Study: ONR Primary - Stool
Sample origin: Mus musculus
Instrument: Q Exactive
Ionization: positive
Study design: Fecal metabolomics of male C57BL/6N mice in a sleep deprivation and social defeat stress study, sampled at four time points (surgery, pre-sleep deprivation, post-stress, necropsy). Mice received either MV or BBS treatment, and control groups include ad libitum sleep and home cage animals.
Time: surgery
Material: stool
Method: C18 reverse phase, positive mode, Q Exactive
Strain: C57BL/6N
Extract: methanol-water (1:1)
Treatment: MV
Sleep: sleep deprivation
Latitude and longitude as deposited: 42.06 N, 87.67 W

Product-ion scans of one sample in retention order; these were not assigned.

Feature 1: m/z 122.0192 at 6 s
dominant (over 25%): [122.019]
intermediate (5 to 25%): [78.997 / 84.960 / 97.008]
minor (up to 5%): [60.987 / 79.018 / 99.003 / 102.970 / 104.009 / 116.966]

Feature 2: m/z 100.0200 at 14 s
dominant (over 25%): [58.998 / 77.009 / 82.014]
intermediate (5 to 25%): [95.019]
minor (up to 5%): [58.954 / 59.999 / 78.009 / 83.014]

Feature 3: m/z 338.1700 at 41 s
dominant (over 25%): [338.168]
intermediate (5 to 25%): [70.065 / 78.097 / 84.081 / 95.965 / 116.071 / 177.103]
minor (up to 5%): [82.922]

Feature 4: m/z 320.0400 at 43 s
dominant (over 25%): [203.026]
intermediate (5 to 25%): [168.058 / 175.032 / 193.043 / 204.032 / 221.037]
minor (up to 5%): [205.042 / 246.083 / 257.004 / 259.109]

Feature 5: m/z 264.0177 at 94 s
dominant (over 25%): [162.055 / 238.038 / 260.768 / 264.017]
intermediate (5 to 25%): [58.942 / 70.066 / 124.891 / 217.853]

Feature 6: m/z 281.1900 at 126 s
dominant (over 25%): [281.186]
intermediate (5 to 25%): [69.070 / 181.134 / 195.113 / 221.129]
minor (up to 5%): [84.044 / 84.081 / 100.075 / 172.850 / 249.905]

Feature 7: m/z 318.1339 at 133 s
dominant (over 25%): [132.029 / 300.123 / 318.131]
intermediate (5 to 25%): [84.081 / 86.024 / 129.102 / 152.071 / 272.126 / 277.129 / 301.126]

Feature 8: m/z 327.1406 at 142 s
dominant (over 25%): [327.142]
minor (up to 5%): [70.065 / 84.081 / 110.071 / 163.039 / 171.062 / 179.068 / 210.113 / 280.200 / 309.129]

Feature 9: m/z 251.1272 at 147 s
dominant (over 25%): [55.055 / 84.081 / 109.065 / 120.081 / 180.103 / 187.113 / 197.075 / 223.135 / 233.117 / 251.126]

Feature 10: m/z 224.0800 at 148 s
dominant (over 25%): [125.015 / 179.062 / 207.057]
intermediate (5 to 25%): [67.055 / 153.070 / 163.031 / 189.046 / 206.073 / 224.084]
minor (up to 5%): [165.010]

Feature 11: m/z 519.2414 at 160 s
dominant (over 25%): [327.142 / 519.240]
intermediate (5 to 25%): [197.078 / 215.090 / 376.283 / 389.179 / 421.306]
minor (up to 5%): [84.081 / 437.304 / 501.262]

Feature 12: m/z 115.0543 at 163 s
dominant (over 25%): [56.965 / 70.065 / 72.937 / 115.054]
intermediate (5 to 25%): [73.938 / 74.938 / 90.948 / 92.948]
minor (up to 5%): [69.070 / 91.948]

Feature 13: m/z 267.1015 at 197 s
dominant (over 25%): [225.091 / 249.091 / 267.100]
intermediate (5 to 25%): [107.049 / 173.060 / 173.096 / 197.096 / 207.081 / 211.112 / 221.097]

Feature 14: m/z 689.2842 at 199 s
dominant (over 25%): [343.165 / 344.173]
intermediate (5 to 25%): [83.086 / 299.139 / 466.229 / 591.316]

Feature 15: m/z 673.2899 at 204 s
dominant (over 25%): [343.166 / 344.173]
intermediate (5 to 25%): [204.064 / 285.158 / 345.177 / 361.117 / 548.207 / 673.288]
minor (up to 5%): [345.141 / 469.257]

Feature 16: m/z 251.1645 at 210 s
dominant (over 25%): [81.070 / 109.101 / 187.148 / 205.159 / 233.153 / 251.162]
intermediate (5 to 25%): [81.034 / 95.086 / 125.096 / 131.086]

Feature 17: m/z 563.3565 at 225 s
dominant (over 25%): [318.192 / 563.362]
intermediate (5 to 25%): [83.050 / 190.072 / 500.669]

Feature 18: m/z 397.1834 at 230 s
dominant (over 25%): [67.055 / 70.066 / 72.081 / 84.081 / 95.086 / 109.101 / 133.102 / 267.121 / 379.175 / 379.251]

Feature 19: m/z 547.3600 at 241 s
dominant (over 25%): [547.364]
intermediate (5 to 25%): [236.148 / 522.172]
minor (up to 5%): [69.936 / 83.917 / 89.060 / 112.111 / 147.127 / 245.073 / 521.349]

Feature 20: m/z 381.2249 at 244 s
dominant (over 25%): [381.225]
minor (up to 5%): [79.054 / 81.070 / 83.086 / 84.081 / 93.070 / 95.086 / 107.086 / 109.102 / 171.117]

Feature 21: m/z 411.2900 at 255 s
dominant (over 25%): [81.070 / 95.086 / 105.070 / 109.101 / 133.101 / 393.278 / 411.287]
intermediate (5 to 25%): [93.070 / 161.132 / 393.230]

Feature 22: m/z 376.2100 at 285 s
dominant (over 25%): [221.111 / 376.213]
intermediate (5 to 25%): [90.037 / 95.085 / 222.114 / 317.180 / 335.189]
minor (up to 5%): [93.070 / 109.101 / 353.200]

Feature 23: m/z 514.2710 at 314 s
dominant (over 25%): [450.273 / 514.271]
intermediate (5 to 25%): [253.094 / 335.209 / 451.275]
minor (up to 5%): [251.116 / 380.232 / 406.247 / 431.247 / 484.342]

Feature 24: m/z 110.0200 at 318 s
dominant (over 25%): [87.004]
intermediate (5 to 25%): [67.055 / 77.999 / 96.009]
minor (up to 5%): [72.937 / 81.070 / 86.007 / 88.004 / 90.948 / 97.010]

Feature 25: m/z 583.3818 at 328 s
dominant (over 25%): [146.060 / 174.056 / 192.065 / 583.382]
intermediate (5 to 25%): [147.064 / 175.059 / 193.069]
minor (up to 5%): [85.018 / 341.672 / 449.230]

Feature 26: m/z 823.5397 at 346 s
dominant (over 25%): [413.236 / 431.247 / 449.258]
intermediate (5 to 25%): [450.264 / 467.268]
minor (up to 5%): [395.225 / 414.240 / 432.253 / 627.389 / 823.541]

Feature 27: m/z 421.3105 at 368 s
dominant (over 25%): [95.085 / 109.101 / 119.086 / 145.101 / 173.133 / 175.148 / 185.132 / 187.148 / 199.147 / 421.308]

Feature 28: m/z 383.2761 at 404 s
dominant (over 25%): [383.275]
minor (up to 5%): [95.085 / 107.085 / 109.101 / 119.085 / 133.101 / 135.117 / 147.116 / 187.148 / 299.200]

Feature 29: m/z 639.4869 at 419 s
dominant (over 25%): [321.210 / 339.221 / 357.232]
intermediate (5 to 25%): [340.224 / 375.242 / 639.489]
minor (up to 5%): [322.214 / 358.235]

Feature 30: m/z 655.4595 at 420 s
dominant (over 25%): [337.182 / 355.193]
intermediate (5 to 25%): [335.165 / 338.187]
minor (up to 5%): [83.049 / 181.026 / 257.999 / 336.181 / 373.203 / 509.299]

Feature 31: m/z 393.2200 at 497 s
dominant (over 25%): [309.151 / 329.177 / 347.189]
intermediate (5 to 25%): [307.135 / 311.167 / 327.161]
minor (up to 5%): [228.864 / 330.177 / 352.191 / 367.918]

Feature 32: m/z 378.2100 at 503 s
dominant (over 25%): [335.167 / 337.182 / 355.193]
intermediate (5 to 25%): [72.937 / 98.091 / 333.147 / 338.184]

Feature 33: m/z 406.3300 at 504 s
dominant (over 25%): [360.324 / 406.329]
intermediate (5 to 25%): [201.164 / 361.326]
minor (up to 5%): [95.086 / 133.101 / 177.164 / 187.148 / 203.180]

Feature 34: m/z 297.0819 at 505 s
dominant (over 25%): [81.070 / 281.051 / 283.030]
intermediate (5 to 25%): [53.941 / 156.085]

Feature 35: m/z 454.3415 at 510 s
dominant (over 25%): [454.341]
intermediate (5 to 25%): [172.050 / 305.283]
minor (up to 5%): [193.007 / 218.160 / 280.083 / 335.253]

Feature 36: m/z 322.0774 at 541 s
dominant (over 25%): [299.061]
intermediate (5 to 25%): [281.051 / 283.030 / 300.062]
minor (up to 5%): [81.070 / 266.999]

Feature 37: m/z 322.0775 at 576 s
dominant (over 25%): [299.061]
intermediate (5 to 25%): [281.050 / 283.030 / 300.061]
minor (up to 5%): [267.001]

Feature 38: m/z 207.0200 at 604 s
dominant (over 25%): [115.964 / 133.975]
intermediate (5 to 25%): [165.991 / 184.002]
minor (up to 5%): [116.972 / 156.991]

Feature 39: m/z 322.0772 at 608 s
dominant (over 25%): [299.061]
intermediate (5 to 25%): [281.052 / 283.030 / 300.063]
minor (up to 5%): [151.945]

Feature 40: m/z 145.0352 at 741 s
dominant (over 25%): [122.019]
intermediate (5 to 25%): [84.960 / 97.008 / 121.966]
minor (up to 5%): [62.929 / 102.970 / 104.009 / 126.955]
